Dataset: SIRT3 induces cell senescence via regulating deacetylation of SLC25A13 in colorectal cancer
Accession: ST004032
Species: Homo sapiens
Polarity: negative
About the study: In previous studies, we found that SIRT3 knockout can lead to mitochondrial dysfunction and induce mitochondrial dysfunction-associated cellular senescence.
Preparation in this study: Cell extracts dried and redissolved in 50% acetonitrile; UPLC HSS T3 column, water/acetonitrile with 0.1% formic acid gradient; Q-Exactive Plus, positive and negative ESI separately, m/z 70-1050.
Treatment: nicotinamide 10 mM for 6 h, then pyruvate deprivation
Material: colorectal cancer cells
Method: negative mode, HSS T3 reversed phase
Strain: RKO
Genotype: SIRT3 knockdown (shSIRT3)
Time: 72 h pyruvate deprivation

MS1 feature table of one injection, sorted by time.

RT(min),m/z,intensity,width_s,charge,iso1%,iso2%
12.93,377.1409,8.9e5,5,1,23,-
12.93,517.1848,7.9e5,4,1,28,-
12.93,141.0187,1.8e5,9,-,-,-
12.95,433.2030,3.5e5,4,-,-,-
12.95,356.2792,3.5e5,4,-,-,-
12.95,118.9249,2.9e5,15,-,-,-
12.95,203.9380,2.6e5,24,-,-,-
12.95,205.9358,1.8e5,23,-,-,-
12.96,131.0346,1.8e6,9,1,8,-
12.96,171.0658,8.9e5,51,-,-,-
12.96,366.2268,3.1e5,7,-,-,-
12.96,350.2322,2.8e5,5,-,-,-
12.96,309.2059,2.2e5,4,-,-,-
12.98,129.0174,1.0e6,69,-,-,-
12.98,277.2160,7.6e5,6,-,-,-
12.98,101.0225,7.5e5,11,-,-,-
12.98,348.2166,2.0e5,7,-,-,-
13.00,297.2421,1.8e6,4,1,16,-
13.00,134.0453,1.5e6,6,-,-,-
13.00,416.2426,1.3e6,4,-,-,-
13.00,343.2262,1.2e6,3,-,-,-
13.00,398.2318,1.0e6,3,-,-,-
13.00,400.2476,9.5e5,4,-,-,-
13.00,359.2213,6.7e5,3,-,-,-
13.00,341.2110,5.3e5,3,-,-,-
13.00,412.2476,4.4e5,4,-,-,-
13.00,384.2532,3.2e5,3,-,-,-
13.00,523.3462,3.0e5,4,-,-,-
13.00,723.5142,1.8e5,15,-,-,-
13.01,499.1744,5.7e5,3,-,-,-
13.01,373.2368,3.8e5,4,-,-,-
13.01,312.2530,2.9e5,4,-,-,-
13.01,425.1620,2.8e5,4,-,-,-
13.01,392.2694,2.1e5,4,-,-,-
13.03,123.0544,1.9e5,30,-,-,-
13.03,85.0276,1.7e5,20,-,-,-
13.04,107.0361,3.6e5,13,-,-,-
13.04,382.2947,3.0e5,4,-,-,-
13.06,183.9326,5.3e5,8,-,-,-
13.08,205.9647,3.5e5,6,-,-,-
13.09,106.0429,2.1e5,6,-,-,-
13.11,131.0346,1.4e6,7,-,-,-
13.11,120.0548,1.0e6,51,-,-,-
13.11,158.0705,7.9e5,11,-,-,-
13.11,122.0340,7.8e5,51,-,-,-
13.11,107.0232,6.8e5,32,-,-,-
13.11,354.1488,4.8e5,4,-,-,-
13.11,371.1515,4.4e5,4,-,-,-
13.11,164.0447,4.0e5,52,-,-,-
13.11,91.0283,3.1e5,6,-,-,-
13.11,196.0611,2.7e5,22,-,-,-
13.11,196.0235,2.7e5,7,-,-,-
13.11,339.2135,2.4e5,4,-,-,-
13.11,134.0578,2.1e5,5,-,-,-
13.11,225.2210,2.1e5,3,-,-,-
13.11,106.0354,2.1e5,6,-,-,-
13.11,575.3501,2.0e5,4,-,-,-
13.11,82.0392,2.0e5,30,-,-,-
13.11,395.1875,1.8e5,4,-,-,-
13.13,101.0225,7.9e5,20,-,-,-
13.13,338.2687,3.5e5,5,-,-,-
13.13,120.0184,3.4e5,50,-,-,-
13.13,141.0186,2.6e5,9,-,-,-
13.14,227.2002,1.7e5,4,-,-,-
13.16,134.0453,1.6e6,18,-,-,-
13.16,113.0589,1.7e5,16,-,-,-
13.17,317.2108,1.8e6,5,-,-,-
13.17,370.2769,1.0e6,11,1,26,-
13.17,360.2167,9.9e5,4,-,-,-
13.17,360.2530,8.8e5,5,-,-,-
13.17,333.2059,6.7e5,4,-,-,-
13.17,358.2375,6.2e5,4,-,-,-
13.17,390.2270,5.5e5,4,-,-,-
13.17,690.3926,5.3e5,4,-,-,-
13.17,388.2479,4.9e5,5,-,-,-
13.17,351.2162,4.0e5,4,-,-,-
13.17,353.2318,3.7e5,4,-,-,-
13.17,183.0656,2.9e5,22,-,-,-
13.17,334.2376,2.8e5,4,-,-,-
13.17,221.1169,2.5e5,4,-,-,-
13.17,225.1118,1.9e5,5,-,-,-
13.17,427.2984,1.9e5,6,-,-,-
13.19,269.2111,2.1e6,7,1,16,-
13.19,165.0175,1.3e6,7,-,-,-
13.19,582.5079,1.1e6,11,1,51,-
13.19,349.2370,7.5e5,5,-,-,-
13.19,431.3360,6.6e5,5,-,-,-
13.19,585.3555,5.2e5,4,-,-,-
13.19,130.9271,3.8e5,7,-,-,-
13.19,401.1620,3.0e5,6,-,-,-
13.19,342.2454,2.8e5,7,-,-,-
13.19,97.9294,2.6e5,16,-,-,-
13.19,601.3653,2.5e5,4,-,-,-
13.19,115.8791,2.3e5,6,-,-,-
13.19,367.2114,2.3e5,4,-,-,-
13.19,337.2040,2.3e5,10,-,-,-
13.19,281.0654,2.2e5,10,-,-,-
13.19,251.1276,1.9e5,4,-,-,-
13.19,141.0538,1.7e5,6,-,-,-
13.21,101.9319,1.2e6,17,-,-,-
